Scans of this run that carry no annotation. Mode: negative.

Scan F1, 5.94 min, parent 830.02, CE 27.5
424.21 / 7
627.29 / 14
681.32 / 16
682.44 / 11
707.37 / 28
708.40 / 18
748.74 / 7
766.43 / 100
767.39 / 24
772.44 / 11

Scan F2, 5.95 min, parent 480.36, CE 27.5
408.47 / 11
409.37 / 100
421.38 / 3
423.25 / 7
424.32 / 68
425.47 / 3
437.31 / 4

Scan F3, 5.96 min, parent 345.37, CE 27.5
313.34 / 100
314.31 / 14
331.31 / 3

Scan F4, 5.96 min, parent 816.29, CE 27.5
669.42 / 28
695.52 / 40
696.55 / 9
739.26 / 7
740.56 / 9
741.55 / 6
754.46 / 100
764.55 / 10
765.50 / 11
766.56 / 5

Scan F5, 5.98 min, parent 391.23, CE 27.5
273.26 / 2
299.23 / 100
317.22 / 43

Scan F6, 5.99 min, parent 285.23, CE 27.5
159.00 / 9
161.09 / 6
173.37 / 7
174.11 / 73
175.05 / 8
189.08 / 10
201.09 / 17
265.28 / 8
267.15 / 100
268.16 / 22

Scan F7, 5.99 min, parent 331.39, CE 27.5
313.30 / 100
314.28 / 19
331.25 / 4

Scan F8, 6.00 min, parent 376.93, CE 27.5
259.22 / 100
285.17 / 24
303.16 / 85

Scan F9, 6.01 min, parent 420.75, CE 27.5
313.32 / 24
327.31 / 42
329.29 / 36
344.22 / 20
345.26 / 100
346.24 / 19
377.47 / 19
387.35 / 60
402.27 / 24
403.38 / 65

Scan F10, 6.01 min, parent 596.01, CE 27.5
435.37 / 100
461.32 / 2
463.28 / 22
464.33 / 5
505.41 / 23
506.40 / 9
550.86 / 2
563.23 / 2
577.49 / 2
579.61 / 3

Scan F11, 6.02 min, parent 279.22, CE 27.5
243.28 / 4
259.27 / 5
261.22 / 100
262.23 / 14
279.40 / 3

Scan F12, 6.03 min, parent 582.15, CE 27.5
435.21 / 100
461.27 / 5

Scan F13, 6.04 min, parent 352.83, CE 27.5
279.28 / 44
309.08 / 16
323.37 / 46
324.55 / 28
325.41 / 18
335.39 / 23
336.29 / 65
337.19 / 100
338.33 / 15
347.31 / 33

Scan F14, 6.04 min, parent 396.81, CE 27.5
279.16 / 41
351.29 / 35
352.33 / 13
353.15 / 15
354.91 / 23
364.18 / 31
369.26 / 100
370.25 / 21
377.38 / 13
379.35 / 14

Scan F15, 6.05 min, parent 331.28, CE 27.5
313.23 / 100
314.28 / 17
331.22 / 3

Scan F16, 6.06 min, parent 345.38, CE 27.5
313.24 / 100
314.27 / 23
331.27 / 5

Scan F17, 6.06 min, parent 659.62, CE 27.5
277.30 / 12
279.21 / 17
280.25 / 13
281.24 / 21
364.67 / 13
365.35 / 28
627.50 / 100
628.62 / 44
641.63 / 36
642.71 / 17

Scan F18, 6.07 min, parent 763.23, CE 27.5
281.37 / 7
301.27 / 8
478.19 / 4
616.51 / 4
627.56 / 21
628.58 / 37
629.60 / 100
630.50 / 18
631.48 / 3
726.42 / 4

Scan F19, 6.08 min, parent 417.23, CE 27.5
325.19 / 42
343.26 / 100

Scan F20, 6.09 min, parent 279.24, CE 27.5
233.42 / 3
234.18 / 9
235.29 / 5
259.08 / 7
261.21 / 100
262.22 / 11
279.29 / 5

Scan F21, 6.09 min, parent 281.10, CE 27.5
191.22 / 11
223.38 / 6
237.20 / 14
248.10 / 9
249.11 / 13
254.01 / 9
262.27 / 78
263.33 / 74
264.31 / 17
281.30 / 100

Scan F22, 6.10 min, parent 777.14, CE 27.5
641.69 / 32
642.70 / 40
643.62 / 100
644.62 / 25
687.83 / 9
717.63 / 12
740.46 / 10
759.43 / 21
760.49 / 16
761.83 / 9

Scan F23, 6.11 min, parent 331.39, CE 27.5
313.37 / 100
314.39 / 20
331.29 / 5

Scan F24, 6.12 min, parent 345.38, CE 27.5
313.27 / 100
314.31 / 22
331.26 / 5

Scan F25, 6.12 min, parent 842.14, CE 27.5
535.93 / 14
695.42 / 37
720.16 / 16
721.47 / 52
766.26 / 14
778.46 / 31
779.61 / 19
780.62 / 100
790.27 / 28
791.24 / 13

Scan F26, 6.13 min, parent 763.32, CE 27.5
616.52 / 100
627.64 / 8
628.62 / 16
629.63 / 44
630.52 / 12
631.46 / 3
642.45 / 13
701.44 / 5

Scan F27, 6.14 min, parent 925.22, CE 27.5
487.12 / 9
494.31 / 5
663.27 / 30
664.20 / 7
837.20 / 100
838.11 / 24
863.61 / 6
903.34 / 4
903.97 / 7

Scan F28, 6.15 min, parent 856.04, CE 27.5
278.88 / 27
575.15 / 50
593.41 / 23
692.74 / 47
778.32 / 100
794.53 / 30
798.02 / 28
818.88 / 29
838.73 / 24
839.74 / 47

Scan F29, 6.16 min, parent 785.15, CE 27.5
281.28 / 42
301.15 / 77
303.44 / 100
650.94 / 24
697.39 / 61
698.49 / 26
722.01 / 25
743.19 / 37
753.63 / 25
754.91 / 30

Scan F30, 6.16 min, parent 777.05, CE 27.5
641.70 / 13
642.78 / 45
643.60 / 100
644.63 / 12
687.94 / 6
716.57 / 8
717.48 / 5
743.56 / 8
759.66 / 6
761.48 / 11

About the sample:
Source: Rattus norvegicus
Mass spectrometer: Thermo Q Exactive Orbitrap
Preparation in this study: Brain hemisphere flash frozen in liquid nitrogen; reversed phase ACE Excel 2 C18-PFP column (100 x 2.1 mm, 2 um); Thermo Q Exactive Orbitrap, positive and negative modes.
Method: negative mode, reversed phase C18-PFP
Material: brain tissue
Sample: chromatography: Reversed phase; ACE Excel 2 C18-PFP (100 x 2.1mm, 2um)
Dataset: Cocaine administration and withdrawal
Repository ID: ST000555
